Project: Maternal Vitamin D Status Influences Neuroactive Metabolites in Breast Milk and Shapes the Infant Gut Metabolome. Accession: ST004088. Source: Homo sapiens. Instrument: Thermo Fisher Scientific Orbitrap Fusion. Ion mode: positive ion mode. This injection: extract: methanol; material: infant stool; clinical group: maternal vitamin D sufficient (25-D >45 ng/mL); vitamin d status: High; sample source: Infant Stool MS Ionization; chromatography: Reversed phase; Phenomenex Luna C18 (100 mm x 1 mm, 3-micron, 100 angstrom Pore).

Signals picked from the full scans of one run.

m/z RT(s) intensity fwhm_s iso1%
621.4331 1764 2.9e4 3 28
111.0203 1765 1.2e5 8 -
146.9803 1766 8.2e4 4 -
642.5144 1768 2.6e4 7 34
648.4732 1768 1.9e4 5 -
111.0203 1769 1.0e5 4 -
139.9879 1769 1.0e5 6 7
146.9803 1769 9.9e4 7 -
188.9577 1769 6.7e4 102 -
190.9573 1769 6.3e4 137 -
149.9308 1769 5.3e4 46 -
647.4698 1770 5.0e4 7 -
531.4770 1773 9.7e4 7 34
416.3734 1773 9.1e4 11 27
569.4327 1773 5.8e4 9 40
603.4436 1773 4.8e4 8 36
561.4487 1773 3.9e4 7 -
419.3519 1773 3.5e4 4 38
388.3422 1773 3.2e4 5 -
419.3156 1773 2.9e4 13 -
587.4643 1773 2.7e4 7 -
589.4802 1773 2.6e4 7 -
642.4804 1773 2.5e4 7 24
576.5347 1773 2.4e4 9 -
339.3452 1773 2.2e4 5 -
598.4885 1773 2.1e4 5 -
563.4662 1773 1.9e4 5 -
639.4954 1773 1.8e4 4 43
530.4687 1773 1.6e4 3 -
553.4827 1773 1.5e4 4 -
283.2632 1777 2.1e4 11 19
144.9823 1779 1.1e5 4 -
613.4797 1779 2.7e4 12 -
562.4522 1779 1.5e4 3 -
547.4390 1780 7.1e4 11 42
603.4925 1780 6.4e4 3 -
380.2094 1780 3.8e4 7 -
284.2948 1780 2.8e4 5 31
554.4623 1780 2.8e4 5 30
553.4589 1780 2.7e4 9 -
621.4332 1780 2.1e4 3 -
641.4781 1780 5.1e4 11 -
591.4980 1780 2.0e4 4 44
340.3575 1780 1.8e4 4 -
146.9803 1783 9.5e4 10 -
147.9311 1783 6.4e4 46 -
643.5867 1783 1.1e5 2 48
603.4822 1783 1.0e5 2 52
559.4175 1783 6.6e4 2 33
149.9308 1783 5.2e4 20 -
547.4390 1783 4.9e4 2 42
531.4078 1783 4.4e4 2 -
639.5556 1783 3.0e4 4 -
621.4327 1783 2.9e4 2 -
641.5712 1783 2.6e4 4 50
339.3450 1783 2.5e4 2 -
409.2715 1783 2.4e4 4 -
570.4362 1783 2.0e4 4 -
617.4803 1783 2.0e4 2 -
605.4260 1783 1.7e4 2 48
563.4663 1783 1.7e4 5 -
573.4539 1783 1.7e4 2 -
591.4979 1784 1.7e4 4 -
515.3916 1785 6.9e4 5 29
341.3050 1785 2.0e4 5 -
550.6282 1785 1.9e4 2 -
510.4363 1785 1.7e4 3 28
111.0203 1786 1.2e5 5 -
112.0180 1788 6.3e4 7 -
100.5100 1788 2.4e4 7 -
139.9879 1788 1.0e5 5 -
471.3656 1788 5.8e4 8 26
466.4100 1788 1.7e4 3 26
111.5220 1791 1.8e4 2 -
383.3309 1794 6.7e4 5 26
427.3393 1794 5.9e4 5 21
604.4858 1794 5.2e4 4 -
383.3132 1794 4.0e4 4 21
156.9907 1794 3.5e4 12 -
121.9662 1794 3.4e4 62 -
641.4780 1794 3.3e4 4 50
639.5556 1794 3.3e4 3 -
621.4330 1794 3.0e4 5 38
114.0914 1794 2.7e4 25 -
405.3574 1794 2.3e4 5 33
550.6283 1794 2.2e4 4 33
138.0174 1794 2.1e4 44 -
641.5713 1794 2.1e4 4 -
472.3689 1794 1.9e4 4 -
361.3313 1794 1.9e4 3 -
422.3839 1794 1.8e4 4 26
115.9641 1794 1.5e4 21 -
112.0180 1795 6.0e4 7 -
100.5100 1795 2.3e4 2 -
310.3105 1800 7.8e4 10 22
339.3451 1800 1.6e4 3 -
173.0785 1802 2.5e4 20 -
137.0249 1803 3.6e4 33 -
156.9907 1803 2.9e4 7 -
112.0180 1805 9.5e4 2 -
100.5101 1805 3.5e4 13 -
184.9856 1805 2.6e4 11 -
111.5220 1805 2.2e4 11 -
195.1228 1805 2.1e4 7 -
144.0655 1805 1.8e4 9 -
132.1019 1805 1.7e4 5 -
207.1241 1806 2.9e4 19 -
366.3731 1806 1.5e4 10 21
112.0180 1807 6.7e4 3 -
409.2715 1811 2.9e4 2 -
331.2092 1811 1.9e4 2 -
184.0016 1814 1.7e4 3 -
548.5037 1814 9.2e4 3 -
475.4145 1814 8.5e4 2 30
643.5869 1814 5.6e4 2 45
641.4778 1814 3.4e4 2 46
531.4770 1814 3.0e4 3 -
639.5558 1814 2.9e4 2 -
531.4079 1814 2.9e4 3 43
547.4392 1814 2.8e4 3 -
115.9641 1814 2.1e4 12 -
621.4331 1814 2.0e4 3 -
641.5714 1814 1.9e4 2 -
591.4982 1814 1.9e4 3 -
171.1492 1814 1.8e4 51 -
561.4487 1814 1.8e4 3 -
537.5353 1814 1.7e4 2 36
369.3517 1815 7.3e4 3 -
112.0180 1817 7.6e4 2 -
112.0181 1818 7.5e4 5 -
146.9803 1819 8.6e4 25 -
132.1019 1820 1.7e4 2 -
339.3452 1820 1.5e4 6 -
639.5557 1821 3.2e4 6 51
433.2984 1821 2.1e4 10 -
621.4330 1822 1.8e4 2 -
544.4359 1823 4.2e4 8 37
641.4779 1823 4.1e4 5 47
569.4328 1823 3.0e4 4 34
591.4980 1823 2.2e4 10 -
561.4488 1823 2.2e4 7 36
100.5100 1824 3.8e4 28 -
379.2385 1824 1.6e4 12 56
115.9641 1825 1.6e4 4 -
139.9879 1829 1.1e5 5 -
139.9879 1831 1.0e5 2 -
548.5037 1831 1.1e5 8 36
547.4392 1831 4.4e4 4 -
613.4796 1831 2.4e4 5 -
419.3520 1831 1.8e4 4 -
587.4645 1831 1.6e4 6 42
475.4146 1834 1.2e5 8 37
643.5871 1834 9.1e4 2 41
112.0180 1834 7.0e4 7 -
531.4771 1834 4.7e4 3 40
531.4078 1834 4.1e4 2 37
641.5714 1834 3.3e4 2 -
379.2385 1834 2.1e4 2 -
433.2983 1834 2.1e4 2 23
548.4416 1834 1.8e4 9 -
475.3995 1834 1.7e4 2 -
605.4265 1834 1.6e4 2 -
553.4590 1834 1.6e4 8 -
114.0914 1834 1.5e4 19 -
573.4546 1834 1.5e4 2 -
144.9822 1838 1.2e5 3 -
112.0181 1838 5.7e4 1 -
589.4804 1841 2.0e4 7 -
419.3519 1841 1.8e4 4 29
124.0871 1842 1.2e5 3 -
139.9879 1844 1.2e5 12 -
475.4146 1844 1.2e5 9 35
585.2702 1844 1.1e5 6 41
112.0180 1844 1.0e5 3 -
603.4824 1844 8.2e4 3 51
643.5871 1844 7.9e4 3 50
146.9803 1844 6.3e4 10 -
603.4926 1844 5.8e4 9 -
531.4772 1844 4.9e4 9 -
584.2626 1844 4.9e4 6 -
531.4079 1844 2.7e4 3 -
569.4329 1844 2.5e4 6 -
641.5714 1844 2.3e4 9 -
475.3993 1844 1.5e4 12 -
549.5071 1844 4.9e4 8 -
641.4782 1844 3.9e4 3 40
553.4591 1844 2.1e4 6 -
587.4645 1844 1.8e4 6 -
537.5353 1844 1.7e4 2 -
124.0871 1849 7.1e4 4 -
136.0216 1850 1.3e5 3 -
112.0180 1851 9.5e4 3 -
112.0180 1853 5.6e4 2 -
139.9879 1853 1.2e5 4 -
639.5557 1853 2.9e4 5 55
589.4803 1853 1.8e4 6 -
112.0180 1856 7.2e4 3 -
112.0181 1857 7.6e4 2 -
112.0180 1858 8.0e4 9 -
115.9641 1858 2.0e4 26 -
604.4859 1858 4.1e4 6 -
641.5713 1858 2.0e4 12 -
548.5037 1859 1.0e5 6 41
641.4782 1859 4.2e4 5 44
569.4327 1859 2.9e4 6 -
591.4981 1859 2.7e4 6 35
613.4797 1859 2.5e4 5 48
114.0914 1859 1.6e4 14 -
338.3418 1861 3.9e4 6 -
537.5354 1861 1.6e4 6 -
548.5036 1866 1.0e5 2 40
475.4145 1866 9.4e4 2 28
643.5870 1866 8.2e4 2 54
146.9803 1866 7.5e4 21 -
338.3418 1866 7.4e4 2 15
391.2842 1866 5.1e4 4 -
531.4079 1866 5.0e4 2 26
367.3360 1866 4.8e4 5 -
641.4781 1866 4.5e4 2 34
547.4390 1866 4.3e4 3 41
591.4980 1866 3.9e4 2 46
531.4770 1866 3.6e4 3 -
639.5556 1866 3.5e4 2 57
613.4796 1866 3.2e4 2 46
569.4324 1866 3.1e4 2 37
641.5711 1866 2.9e4 2 48
433.2984 1866 2.6e4 2 17
379.2386 1866 2.3e4 5 52
537.5352 1866 2.2e4 2 -
115.9641 1866 2.2e4 12 -
617.4806 1866 2.2e4 2 39
605.4262 1866 2.0e4 2 35
589.4807 1866 1.9e4 2 -
573.4330 1866 1.9e4 2 38
186.2217 1866 1.8e4 5 -
475.3994 1866 1.8e4 2 34
167.9864 1866 1.8e4 6 -
409.2715 1866 1.8e4 2 -
573.4544 1866 1.8e4 2 41
553.4588 1866 1.6e4 2 27
162.0761 1866 7.2e4 4 -
100.5100 1866 3.9e4 19 -
184.9856 1866 2.7e4 4 -
132.1019 1866 1.8e4 4 -
144.0655 1866 1.8e4 4 -
121.9662 1868 2.3e4 6 -
144.9822 1871 1.1e5 2 -
367.3360 1872 6.8e4 3 27
548.5037 1872 6.3e4 2 -
591.4979 1872 2.6e4 2 -
547.4393 1872 2.4e4 3 -
639.5560 1872 2.3e4 2 -
568.4274 1872 2.2e4 2 -
587.2767 1872 1.9e4 2 -
433.2983 1872 1.7e4 2 -
370.3551 1872 1.6e4 4 -
476.4179 1872 1.6e4 3 -
112.0180 1872 9.0e4 5 -
146.9803 1875 8.7e4 6 -
173.0785 1875 2.3e4 31 -
299.1390 1875 2.0e4 3 19
284.1156 1875 1.6e4 8 -
643.5869 1878 7.6e4 11 41
207.0175 1878 5.6e4 20 -
581.2392 1878 4.9e4 3 42
165.9910 1878 4.4e4 5 -
121.9662 1878 2.6e4 7 -
550.6284 1878 1.5e4 3 38
146.9803 1878 9.5e4 8 -
141.9833 1878 8.9e4 7 -
475.4145 1878 4.6e4 5 -
583.2548 1878 4.4e4 5 -
156.9907 1878 4.2e4 11 4
305.1571 1878 3.7e4 12 -
531.4078 1878 3.4e4 3 39
591.4981 1878 3.1e4 7 39
639.5558 1878 2.8e4 3 52
184.0016 1878 2.6e4 12 -
641.5714 1878 2.4e4 2 38
537.5352 1878 2.4e4 3 -
613.4797 1878 2.4e4 3 55
569.4323 1878 2.3e4 6 -
549.5072 1878 2.2e4 6 -
433.2983 1878 1.9e4 9 -
167.9864 1878 1.8e4 8 -
531.4770 1878 1.8e4 7 -
565.5664 1878 1.6e4 3 44
568.4271 1878 1.5e4 3 -
641.4781 1879 3.8e4 5 41
112.0180 1883 1.0e5 6 -
547.4392 1883 3.6e4 8 -
147.9311 1884 5.1e4 45 -
379.2387 1884 3.1e4 2 -
182.0093 1884 2.4e4 42 -
114.0914 1884 2.3e4 23 -
125.0903 1884 1.8e4 11 -
112.0180 1886 1.1e5 4 -
146.9803 1886 7.6e4 4 -
111.5220 1886 2.6e4 16 -
138.0174 1888 1.8e4 37 -
113.0168 1888 1.7e4 15 -
123.9644 1888 1.6e4 29 -
112.0180 1889 7.9e4 3 -
643.5868 1891 7.9e4 5 42
141.9833 1891 7.2e4 10 -
121.9662 1891 3.3e4 32 -
641.4779 1891 2.0e4 6 -
641.5715 1891 1.7e4 2 -
550.6283 1891 1.6e4 4 -
549.5070 1891 1.6e4 5 -
207.1241 1892 2.8e4 22 -
537.5352 1892 1.8e4 2 -
112.0180 1892 9.3e4 2 -
112.0181 1894 1.0e5 3 -
166.0975 1894 1.5e4 22 -
603.4822 1895 8.7e4 2 -
338.3418 1895 8.3e4 2 24
247.1666 1895 5.6e4 11 -
531.4079 1895 3.2e4 3 -
349.1833 1895 3.0e4 16 -
591.4979 1895 2.9e4 2 41
115.9641 1895 2.4e4 38 -
209.0130 1895 2.3e4 14 -
537.5352 1895 2.3e4 2 -
639.5555 1895 2.2e4 3 -
393.2095 1895 2.1e4 9 -
565.5663 1895 1.8e4 2 49
613.4797 1895 1.6e4 3 -
550.6284 1895 1.6e4 3 -
186.2217 1895 1.6e4 16 -
573.4544 1895 1.5e4 2 -
146.9803 1899 9.0e4 4 -
162.0761 1899 8.5e4 14 -
114.0914 1899 2.2e4 25 -
186.9810 1899 1.6e4 3 -
112.0180 1900 1.2e5 2 -
146.9803 1900 9.4e4 3 -
147.9311 1900 4.9e4 7 -
100.5100 1900 4.3e4 9 -
144.0655 1900 2.6e4 3 -
113.0168 1900 2.1e4 4 -
195.1228 1900 2.1e4 15 -
132.1020 1900 1.9e4 3 -
160.0969 1900 1.8e4 2 -
111.0204 1901 1.2e5 2 -
112.0181 1902 5.8e4 4 -
165.9910 1902 4.3e4 12 -
112.0180 1903 8.7e4 3 -
137.0249 1903 2.4e4 12 -
111.5220 1903 2.2e4 4 -
641.5712 1906 1.7e4 7 -
584.2626 1909 7.7e4 6 -
338.3418 1909 6.6e4 4 23
591.4979 1909 3.0e4 4 40
531.4079 1909 2.7e4 6 -
585.2695 1910 6.6e4 6 34
641.4782 1910 6.4e4 2 44
369.3516 1910 5.0e4 4 40
475.4146 1910 4.7e4 2 -
547.4392 1910 3.7e4 3 36
549.5072 1910 3.7e4 2 -
604.4859 1910 3.5e4 6 -
569.4327 1910 2.9e4 2 -
433.2984 1910 1.9e4 3 -
531.4772 1910 1.9e4 2 -
639.5556 1910 1.8e4 4 -
409.2716 1910 1.7e4 3 36
139.9879 1914 1.2e5 3 -
549.5071 1914 5.0e4 4 25
369.3517 1914 4.5e4 4 35
569.4328 1914 4.2e4 4 -
604.4859 1914 3.8e4 4 -
587.4644 1914 2.6e4 4 -
124.0871 1914 7.1e4 2 -
639.5557 1915 1.5e4 4 -
139.9879 1916 1.0e5 3 -
228.1958 1918 2.5e4 9 -
475.4146 1918 7.5e4 6 41
547.4392 1918 7.0e4 7 -
642.4806 1918 5.0e4 6 -
613.4797 1918 4.8e4 8 41
401.3415 1918 4.3e4 7 25
531.4771 1918 3.4e4 3 -
565.5664 1918 2.7e4 2 -
563.4648 1918 2.6e4 9 47
589.4804 1918 2.5e4 9 -
553.4591 1918 2.5e4 3 -
339.3451 1918 2.4e4 2 -
639.4956 1918 2.3e4 3 38
636.5228 1918 2.0e4 9 51
433.2984 1918 1.9e4 9 26
570.4363 1918 1.8e4 4 -
433.3677 1918 1.8e4 9 -
641.5714 1918 1.7e4 3 42
550.6285 1918 1.6e4 7 -
529.4282 1918 1.5e4 5 -
338.3418 1922 8.1e4 4 -
416.3735 1922 6.9e4 9 25
147.9311 1922 5.1e4 22 -
416.3648 1922 4.5e4 8 34
